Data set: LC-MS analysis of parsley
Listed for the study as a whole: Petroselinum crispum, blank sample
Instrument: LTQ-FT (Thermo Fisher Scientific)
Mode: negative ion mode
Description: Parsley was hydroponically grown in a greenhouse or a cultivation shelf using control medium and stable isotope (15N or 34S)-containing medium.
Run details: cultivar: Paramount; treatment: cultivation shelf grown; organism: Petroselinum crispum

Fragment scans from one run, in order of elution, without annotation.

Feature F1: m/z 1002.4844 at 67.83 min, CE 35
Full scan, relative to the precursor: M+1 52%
strong (>30%): 940.5201 306.0937 984.3733 721.8986
medium (5-30%): 822.4087 938.8147 612.0435 417.3004 911.1794 647.5341

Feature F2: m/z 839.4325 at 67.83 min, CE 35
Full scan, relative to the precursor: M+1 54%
strong (>30%): 284.2189 502.2554 752.6609 520.4476
medium (5-30%): 795.6039 820.9670 266.3084 252.9530 516.4454 579.1697

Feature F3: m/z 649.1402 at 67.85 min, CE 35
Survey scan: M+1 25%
strong (>30%): 605.2340
medium (5-30%): 603.0866
weak (<5%): 374.2563 465.1708 631.1772 630.0598 582.5159 355.0065 592.7358

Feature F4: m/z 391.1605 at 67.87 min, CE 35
strong (>30%): 345.2840
medium (5-30%): 373.2953
weak (<5%): 372.4218 347.0488

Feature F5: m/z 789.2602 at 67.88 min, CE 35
strong (>30%): 771.1843 458.1801 751.4127 445.4806 780.6819 779.9894 745.4216 752.6282
medium (5-30%): 757.9354 670.8657

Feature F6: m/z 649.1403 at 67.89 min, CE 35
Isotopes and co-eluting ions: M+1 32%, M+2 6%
strong (>30%): 605.3218
medium (5-30%): 465.3297
weak (<5%): 483.5379 563.3155 631.1266 630.2614 561.0087 617.9737 329.3722 573.2396

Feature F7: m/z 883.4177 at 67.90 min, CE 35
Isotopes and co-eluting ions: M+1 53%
strong (>30%): 587.3649 605.2658 839.5078 788.4863 837.0635 598.2787
medium (5-30%): 557.1089 617.5154 797.6073 747.8793

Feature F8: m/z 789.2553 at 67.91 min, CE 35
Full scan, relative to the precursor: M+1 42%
strong (>30%): 745.3675 701.6745 458.2062 771.4810 770.5111 461.2128 657.1085 553.7062 677.5298 509.3704

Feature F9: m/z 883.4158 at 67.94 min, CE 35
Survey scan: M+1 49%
strong (>30%): 719.6334 850.7202 837.0541 839.3553 711.6251 697.6454 327.3317
medium (5-30%): 738.5190 471.3687 556.4755

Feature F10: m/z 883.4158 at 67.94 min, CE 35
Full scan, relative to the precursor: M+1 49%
strong (>30%): 840.3367 844.0511 852.5046 766.1682 839.1376 867.7291 593.1923 736.3033
medium (5-30%): 837.5099 553.5419

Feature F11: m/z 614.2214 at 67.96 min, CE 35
strong (>30%): 570.4068 510.5217 578.5900 595.2443 540.3686 564.5267 334.9724 538.0582 554.4616 347.3306

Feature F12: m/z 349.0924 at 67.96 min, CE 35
strong (>30%): 201.0482 331.2486
medium (5-30%): 330.2844 302.9493 305.1918 289.1317 313.8592
weak (<5%): 155.1069 313.2285 255.3113

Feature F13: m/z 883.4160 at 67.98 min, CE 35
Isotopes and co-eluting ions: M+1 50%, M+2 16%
strong (>30%): 805.2075 839.3796 798.3118
medium (5-30%): 779.4255 867.0213 323.2438 750.7921 743.0904 665.2884 863.2864

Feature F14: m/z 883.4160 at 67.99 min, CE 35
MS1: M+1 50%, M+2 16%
strong (>30%): 839.9224 866.5233
medium (5-30%): 514.5059 838.2636 847.8090 711.5916 686.4874 610.2232 734.2513 588.3023

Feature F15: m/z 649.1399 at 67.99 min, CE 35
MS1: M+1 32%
strong (>30%): 606.2751
medium (5-30%): 604.2298 631.9844 392.1102 319.0759
weak (<5%): 553.3819 587.3846 617.4921 387.0411 547.3817

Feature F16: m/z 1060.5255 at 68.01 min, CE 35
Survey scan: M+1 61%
strong (>30%): 998.2385 1042.3031 980.4194 306.0662 1024.3470 998.9080
medium (5-30%): 1038.8113 730.5508 686.3098 717.4137

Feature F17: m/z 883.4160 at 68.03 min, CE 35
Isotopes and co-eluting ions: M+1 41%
strong (>30%): 865.9849 852.6887 728.4376 850.3374 807.5043 478.5790 840.5470 804.8629 836.9819
medium (5-30%): 874.6031

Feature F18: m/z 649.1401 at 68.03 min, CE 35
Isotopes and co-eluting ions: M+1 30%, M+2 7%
strong (>30%): 606.3960
medium (5-30%): 631.9645 465.3104 632.5936 605.7405 329.2230 617.7281 613.6500 604.4263 510.5005

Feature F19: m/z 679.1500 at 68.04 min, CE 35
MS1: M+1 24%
strong (>30%): 635.1890
medium (5-30%): 661.4273
weak (<5%): 660.3718 649.0201 283.2117 591.1929 510.7751 454.2902 505.3253 653.3358

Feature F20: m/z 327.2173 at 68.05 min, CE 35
strong (>30%): 309.3413 291.2563 201.1627
medium (5-30%): 197.1578 157.0974 283.1763 170.9826 209.1435
weak (<5%): 229.1840 299.2149

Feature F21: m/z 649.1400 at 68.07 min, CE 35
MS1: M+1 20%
strong (>30%): 606.2327 605.4502
medium (5-30%): 465.3997 631.4669 604.2452 587.2285 520.8632 439.1185 215.2528 265.3114

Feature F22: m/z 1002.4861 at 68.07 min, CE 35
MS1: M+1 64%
strong (>30%): 306.1395
medium (5-30%): 984.3530 826.1702 953.7479 958.3555 829.4603
weak (<5%): 754.6169 543.6602 979.7598 927.8091

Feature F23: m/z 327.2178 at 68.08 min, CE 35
strong (>30%): 309.2372 291.2790
medium (5-30%): 201.1197 197.1184 157.0928 209.2125 283.3218 185.1518 263.1523
weak (<5%): 273.2271

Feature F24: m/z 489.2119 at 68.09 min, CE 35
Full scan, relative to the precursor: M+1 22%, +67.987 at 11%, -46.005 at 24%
strong (>30%): 454.1416 471.5341 429.4281 443.2912 380.9983
medium (5-30%): 400.3416 321.3840 413.3738 456.4018 451.2971

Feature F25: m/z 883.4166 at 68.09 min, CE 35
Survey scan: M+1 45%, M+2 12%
strong (>30%): 867.3571 841.3566 597.2747 502.1547
medium (5-30%): 855.5658 695.3299 685.6287 307.2658 841.9814 797.4791

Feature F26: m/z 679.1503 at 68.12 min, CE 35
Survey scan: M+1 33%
strong (>30%): 635.3002
medium (5-30%): 660.7632
weak (<5%): 633.4763 595.1795 649.3203 351.0824 602.5571 448.1206

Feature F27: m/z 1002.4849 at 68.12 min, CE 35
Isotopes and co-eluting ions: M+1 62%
strong (>30%): 306.1570
medium (5-30%): 740.5117 984.4180 945.6591 940.5890 288.2195 958.2595 838.7527 857.8521
weak (<5%): 806.3387

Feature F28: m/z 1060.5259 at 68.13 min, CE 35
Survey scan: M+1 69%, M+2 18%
strong (>30%): 306.1132 1042.4126
medium (5-30%): 998.6945 1024.6918 913.6284 1015.0940 1014.2336 392.3053 883.4557
weak (<5%): 1028.3386

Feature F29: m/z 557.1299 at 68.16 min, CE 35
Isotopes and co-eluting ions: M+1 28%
strong (>30%): 513.1671
weak (<5%): 349.1637 495.3950 511.2761 539.2159

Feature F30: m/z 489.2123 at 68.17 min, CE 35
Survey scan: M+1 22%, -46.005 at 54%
strong (>30%): 443.4488 471.4299 461.2151 394.2238 442.5241
medium (5-30%): 400.3587 381.2106 401.3647 452.9079 207.2127

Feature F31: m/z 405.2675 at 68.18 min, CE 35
strong (>30%): 359.1948
medium (5-30%): 341.2880 373.2325 387.3219
weak (<5%): 369.1055 367.6627 360.9326

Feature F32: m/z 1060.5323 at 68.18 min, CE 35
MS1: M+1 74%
strong (>30%): 998.5686 306.1385 1042.2444 1024.8058 970.5876 1037.9800 1014.2390
medium (5-30%): 931.6372 1028.0487 912.7565

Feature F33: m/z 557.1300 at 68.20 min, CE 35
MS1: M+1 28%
strong (>30%): 513.1799

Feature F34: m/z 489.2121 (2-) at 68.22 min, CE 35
strong (>30%): 443.1839 381.2663 471.3260 454.0334
medium (5-30%): 445.2059 243.0494 472.4594 410.9535 283.9235 297.9910

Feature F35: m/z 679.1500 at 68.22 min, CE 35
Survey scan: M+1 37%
strong (>30%): 635.2809
medium (5-30%): 661.3017
weak (<5%): 647.6622 617.6694 370.9354 581.1179 471.7650

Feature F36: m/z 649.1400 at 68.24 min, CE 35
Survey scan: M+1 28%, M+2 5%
strong (>30%): 605.2856
medium (5-30%): 631.3787 465.3984
weak (<5%): 415.0759 515.1237 483.2698 319.1285 279.2099 588.5026

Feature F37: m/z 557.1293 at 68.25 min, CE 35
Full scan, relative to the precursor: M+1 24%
strong (>30%): 513.2097
weak (<5%): 539.0604 511.2640 471.0465

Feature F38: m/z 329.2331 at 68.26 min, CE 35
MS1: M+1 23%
strong (>30%): 311.2280 293.3055
medium (5-30%): 201.1693 309.2741 291.3376 213.0982 211.2573 171.0442
weak (<5%): 229.0999 199.1707

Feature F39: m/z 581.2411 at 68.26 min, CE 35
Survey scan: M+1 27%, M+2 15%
strong (>30%): 537.3271
medium (5-30%): 285.2962
weak (<5%): 493.2775 239.2052 563.2233

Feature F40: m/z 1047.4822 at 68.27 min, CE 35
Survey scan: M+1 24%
strong (>30%): 985.0632 1015.7386 1028.6528 697.8289 927.2455 545.5697 781.5770 960.7223
medium (5-30%): 1003.7461 993.2246

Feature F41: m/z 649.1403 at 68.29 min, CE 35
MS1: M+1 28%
strong (>30%): 605.2722
medium (5-30%): 603.4439
weak (<5%): 629.8554 465.2997 640.6638 606.2114 483.3766 455.3195

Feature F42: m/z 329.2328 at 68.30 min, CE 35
strong (>30%): 311.2294 293.3498
medium (5-30%): 309.2868 213.1816 201.1401 171.0761 291.3452 211.1562 185.1282
weak (<5%): 285.1290

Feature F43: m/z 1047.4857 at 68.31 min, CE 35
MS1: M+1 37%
strong (>30%): 925.1963 1025.0298 723.5049 1028.6604 896.7877 1001.1788 887.8704 879.0508 731.1048
medium (5-30%): 861.3900

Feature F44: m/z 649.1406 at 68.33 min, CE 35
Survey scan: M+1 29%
strong (>30%): 605.2755
medium (5-30%): 631.2014
weak (<5%): 483.1299 603.1290 620.3159 481.2479 503.3821 465.3005

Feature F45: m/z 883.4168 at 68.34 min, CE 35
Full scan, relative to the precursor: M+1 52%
strong (>30%): 839.3510 865.0372 796.3016 837.2717 451.2109 614.4207 839.9897 860.9202 674.5513
medium (5-30%): 453.2229

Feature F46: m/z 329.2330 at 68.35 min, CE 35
strong (>30%): 311.2777 293.3316
medium (5-30%): 309.2410 171.1646 200.9951 213.1664 291.3345 211.0725
weak (<5%): 229.1805 197.1673

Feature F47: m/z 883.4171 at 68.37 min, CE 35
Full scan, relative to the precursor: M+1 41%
strong (>30%): 865.3399 587.2365
medium (5-30%): 839.5854 837.1281 866.3494 615.2360 820.2337 246.8994 721.5734 800.4896

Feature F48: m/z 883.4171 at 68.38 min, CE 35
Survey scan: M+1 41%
strong (>30%): 840.3609 837.8860 852.6577 796.3726 585.9292 699.6426 381.4058 804.4787 797.5068 849.1937

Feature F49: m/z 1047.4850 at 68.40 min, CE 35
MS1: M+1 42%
strong (>30%): 573.9556 996.5310 1028.3801
medium (5-30%): 957.0598 921.0947 523.4603 915.9113 421.3001 703.3048

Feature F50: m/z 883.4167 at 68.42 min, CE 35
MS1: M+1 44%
strong (>30%): 839.3955 739.3384
medium (5-30%): 851.5034 527.3056 710.1264 837.3376 721.4697 865.6942 838.7557 747.9748

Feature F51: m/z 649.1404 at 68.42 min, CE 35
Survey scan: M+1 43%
strong (>30%): 605.9533 606.5875 631.2073
medium (5-30%): 604.5058 587.0915 626.4420 466.3398 572.6447 293.1281 506.0037

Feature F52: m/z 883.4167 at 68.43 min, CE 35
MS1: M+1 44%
strong (>30%): 796.8558 435.3215 866.3251 840.3383 593.3099 821.5435 837.9541 690.4737 787.7769 850.1154

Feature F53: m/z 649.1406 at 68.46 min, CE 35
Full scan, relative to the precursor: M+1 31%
strong (>30%): 606.3200
medium (5-30%): 605.4984 604.4756 630.6195 632.8226 587.4709 631.7184
weak (<5%): 582.1845 425.9818 337.1515

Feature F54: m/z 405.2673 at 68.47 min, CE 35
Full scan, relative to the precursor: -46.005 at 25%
strong (>30%): 359.2899
medium (5-30%): 341.3380
weak (<5%): 361.0041 373.2663

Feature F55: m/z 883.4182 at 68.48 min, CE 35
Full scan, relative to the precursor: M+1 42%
strong (>30%): 690.7697 839.5972 866.2963 768.5921 770.7196 774.3840 821.3416 801.5725 411.3634 798.6556

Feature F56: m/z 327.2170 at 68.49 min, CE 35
strong (>30%): 309.2661
medium (5-30%): 201.1220 291.2261 213.0553 171.0418 197.0707
weak (<5%): 281.2445 209.1529 265.2667 227.1160

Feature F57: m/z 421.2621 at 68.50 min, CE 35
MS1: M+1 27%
strong (>30%): 375.1341 403.2238 339.0999 325.2755 377.0853
medium (5-30%): 341.3690 386.1427 392.1408 417.2013 172.9101

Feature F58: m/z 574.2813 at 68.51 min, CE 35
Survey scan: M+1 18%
strong (>30%): 306.1573
medium (5-30%): 556.1929 530.5573
weak (<5%): 411.9462 490.3774 320.2025

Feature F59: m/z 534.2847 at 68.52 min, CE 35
strong (>30%): 474.2440
medium (5-30%): 498.2300 456.3721 490.9212
weak (<5%): 460.4723 447.4616 202.8994 479.4187 516.3185 249.1553

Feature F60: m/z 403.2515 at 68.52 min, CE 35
strong (>30%): 357.1750 339.2954
medium (5-30%): 371.1211 385.2968 367.2565 275.3466 306.9002 299.3073 345.3633 374.9269

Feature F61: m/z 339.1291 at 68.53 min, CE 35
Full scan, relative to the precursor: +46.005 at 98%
strong (>30%): 207.1650 321.2534
medium (5-30%): 295.1151
weak (<5%): 215.1555 201.0111 161.0345 293.2115 159.0144 225.0932 323.3315

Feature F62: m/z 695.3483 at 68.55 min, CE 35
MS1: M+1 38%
strong (>30%): 649.2153
medium (5-30%): 631.1534 397.2599 677.6132 651.1982 593.4642
weak (<5%): 527.2606 327.0861 371.6517 678.2429

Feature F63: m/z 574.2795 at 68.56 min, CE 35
strong (>30%): 306.0676
medium (5-30%): 288.0630 272.2221 210.0990
weak (<5%): 530.9171 500.9631

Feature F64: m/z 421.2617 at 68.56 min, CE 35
strong (>30%): 357.3933 325.2892 375.1643 403.0335 339.3581 397.8114
medium (5-30%): 341.4214 361.1664 321.3531 383.3038

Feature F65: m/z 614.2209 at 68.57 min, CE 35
strong (>30%): 595.1893 431.5184 317.0829 596.2342
medium (5-30%): 569.4544 568.1235 309.9446 183.2005 294.9834 472.2572

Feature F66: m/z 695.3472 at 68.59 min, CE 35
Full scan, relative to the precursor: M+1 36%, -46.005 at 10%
strong (>30%): 649.2151
medium (5-30%): 397.1869 631.0994

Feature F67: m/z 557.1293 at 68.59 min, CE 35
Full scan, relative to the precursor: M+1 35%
strong (>30%): 513.1767
weak (<5%): 471.2957 349.3603

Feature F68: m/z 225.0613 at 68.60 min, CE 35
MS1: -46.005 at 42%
strong (>30%): 207.0950 179.0626
medium (5-30%): 181.1375 165.1223 209.1377
weak (<5%): 183.2309 150.9742 197.0888 163.1729

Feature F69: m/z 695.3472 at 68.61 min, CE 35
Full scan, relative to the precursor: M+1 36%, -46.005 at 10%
strong (>30%): 650.4388
medium (5-30%): 649.7686 633.1349 679.5837 399.3473 599.4802 517.3647 611.9971 664.4591 652.5626

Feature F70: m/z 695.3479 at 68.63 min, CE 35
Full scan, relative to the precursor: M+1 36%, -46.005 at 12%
strong (>30%): 649.2148
medium (5-30%): 397.1779 631.1228
weak (<5%): 651.3458 415.1636 359.2211 677.6337

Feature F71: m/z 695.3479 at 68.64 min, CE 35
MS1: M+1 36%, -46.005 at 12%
strong (>30%): 650.1248
weak (<5%): 397.4411 416.3253 398.2506 323.2883 507.3880 631.9823 562.5622 537.4402

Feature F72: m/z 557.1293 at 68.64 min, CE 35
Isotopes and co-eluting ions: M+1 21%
strong (>30%): 513.2492
medium (5-30%): 471.3640
weak (<5%): 461.9203

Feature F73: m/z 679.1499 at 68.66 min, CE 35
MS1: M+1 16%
strong (>30%): 635.2368
weak (<5%): 471.5420 443.2236 507.3519 615.8349 660.8477 272.3212 622.2945 539.0687

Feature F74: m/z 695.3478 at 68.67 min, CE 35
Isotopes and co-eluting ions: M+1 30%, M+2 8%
strong (>30%): 650.2736
medium (5-30%): 649.2170 398.3342
weak (<5%): 511.3416 397.2386 484.4879 606.8376 480.2457 518.4839 631.7784

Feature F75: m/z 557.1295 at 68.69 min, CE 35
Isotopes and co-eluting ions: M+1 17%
strong (>30%): 513.2528
weak (<5%): 539.1100 521.3034 511.1546

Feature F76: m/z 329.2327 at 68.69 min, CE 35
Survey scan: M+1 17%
strong (>30%): 311.3418
medium (5-30%): 201.0873 309.3387 171.1547 291.3374 213.0779 211.1602 249.2977
weak (<5%): 275.3065 157.1896

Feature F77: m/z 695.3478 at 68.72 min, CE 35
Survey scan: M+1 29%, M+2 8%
strong (>30%): 651.3109 650.5164 653.4466
medium (5-30%): 679.3113 459.2917 628.8746 563.5132 606.8162 471.2291 613.1190

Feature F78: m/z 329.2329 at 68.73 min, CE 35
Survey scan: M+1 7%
strong (>30%): 311.2617 201.0883
medium (5-30%): 293.3070 171.1307 309.3515 213.1710 211.1342 275.2155 291.1199 285.2240

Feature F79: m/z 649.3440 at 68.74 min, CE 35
strong (>30%): 605.2296 397.2367
medium (5-30%): 415.2352
weak (<5%): 253.1957 287.0780 235.2025 612.9875

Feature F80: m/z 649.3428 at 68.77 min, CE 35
strong (>30%): 605.2352 397.2528
medium (5-30%): 415.2350
weak (<5%): 234.9462 631.3993 287.1494 305.1934 253.2177 603.4172

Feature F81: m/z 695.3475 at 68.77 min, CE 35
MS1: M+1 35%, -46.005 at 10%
strong (>30%): 651.0485
medium (5-30%): 651.6563 634.5277 679.6168 399.2725 678.7786 637.2774 398.4547 597.3828 653.3139

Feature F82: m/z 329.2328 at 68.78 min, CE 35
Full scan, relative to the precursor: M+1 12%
strong (>30%): 311.2516 293.2662 201.1114
medium (5-30%): 171.0549 309.2364 275.2900 213.0566 291.2267 249.1931 267.3232

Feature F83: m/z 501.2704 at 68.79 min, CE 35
strong (>30%): 207.1704 455.2129 229.2352 483.2106 437.3958 247.2084 441.2208
medium (5-30%): 443.0661 465.2843 457.3061

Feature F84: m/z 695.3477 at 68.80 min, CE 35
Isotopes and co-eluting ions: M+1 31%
strong (>30%): 651.1032
medium (5-30%): 509.2190 653.4760 661.2755 397.2509 417.2812 415.4218 665.3544 635.5054
weak (<5%): 219.1874

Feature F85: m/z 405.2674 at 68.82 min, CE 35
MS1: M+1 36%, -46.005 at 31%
strong (>30%): 359.2399
medium (5-30%): 341.3652 387.4479
weak (<5%): 361.1642 386.8447 308.7392 325.3344 342.3269

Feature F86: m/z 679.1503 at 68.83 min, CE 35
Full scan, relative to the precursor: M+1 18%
strong (>30%): 635.3121
weak (<5%): 633.5192 661.3826 594.6147 646.5823 647.7720 643.5020

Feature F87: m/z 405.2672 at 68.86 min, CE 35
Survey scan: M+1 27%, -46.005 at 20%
strong (>30%): 359.2445 341.3551
medium (5-30%): 387.3482

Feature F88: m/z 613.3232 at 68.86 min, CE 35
strong (>30%): 595.4246
medium (5-30%): 569.1624 317.0504
weak (<5%): 577.1337 585.3419 349.2321 537.3837 571.7553 311.3231 541.3256

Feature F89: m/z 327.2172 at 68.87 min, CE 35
strong (>30%): 309.2730 201.1613
medium (5-30%): 291.3301 213.0634 171.1554 197.1531 181.0851
weak (<5%): 183.0816 281.0313 311.1524

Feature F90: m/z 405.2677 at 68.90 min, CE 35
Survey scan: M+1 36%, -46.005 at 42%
strong (>30%): 359.3067
medium (5-30%): 341.3849 387.3059
weak (<5%): 361.1685

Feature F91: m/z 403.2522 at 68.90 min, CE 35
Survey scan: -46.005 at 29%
strong (>30%): 357.0838 339.3890 385.2569
medium (5-30%): 329.3116 376.3907 371.1440 334.9820 247.1776 315.1419 387.4615

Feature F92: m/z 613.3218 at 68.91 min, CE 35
strong (>30%): 595.3704
medium (5-30%): 569.3011 567.3524 597.1255
weak (<5%): 581.1436 465.3771 377.3397 592.3804 539.1003 325.1751

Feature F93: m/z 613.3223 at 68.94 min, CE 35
strong (>30%): 595.3723
medium (5-30%): 569.3525 488.5402 506.7184 451.9218
weak (<5%): 447.3972 529.0746 586.0578 593.0814 359.3760

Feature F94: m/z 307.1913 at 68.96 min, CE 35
strong (>30%): 289.2047
medium (5-30%): 235.1382 185.1264
weak (<5%): 249.2136 183.1713 209.1357 163.0418 263.0933 271.2565

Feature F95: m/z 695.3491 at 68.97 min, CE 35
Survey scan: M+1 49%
strong (>30%): 649.2831 651.2481
medium (5-30%): 631.1534 663.1758 517.2167 636.8708 395.3074 595.5477 622.1784
weak (<5%): 635.3467

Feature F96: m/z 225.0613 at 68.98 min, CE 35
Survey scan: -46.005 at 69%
strong (>30%): 207.1361 179.0043
medium (5-30%): 208.9705 162.9171 181.2158

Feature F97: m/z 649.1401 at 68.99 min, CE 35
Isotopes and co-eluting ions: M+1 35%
strong (>30%): 606.3984
medium (5-30%): 397.2582 595.5016 632.1363 614.4404 605.3561 631.4435 604.0804 525.5486 448.3243

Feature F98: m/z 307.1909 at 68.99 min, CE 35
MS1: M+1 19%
strong (>30%): 289.1710
medium (5-30%): 235.1430
weak (<5%): 185.0982 249.1881 237.2153 263.0946 163.0709 183.0277

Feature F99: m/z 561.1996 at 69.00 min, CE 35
strong (>30%): 515.0359 543.2241 377.3781 516.7330
medium (5-30%): 526.1888 501.4236 428.8625 465.1841 400.4158 491.0685

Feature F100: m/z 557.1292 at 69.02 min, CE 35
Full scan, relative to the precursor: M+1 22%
strong (>30%): 513.2708
medium (5-30%): 512.6180
weak (<5%): 539.2088
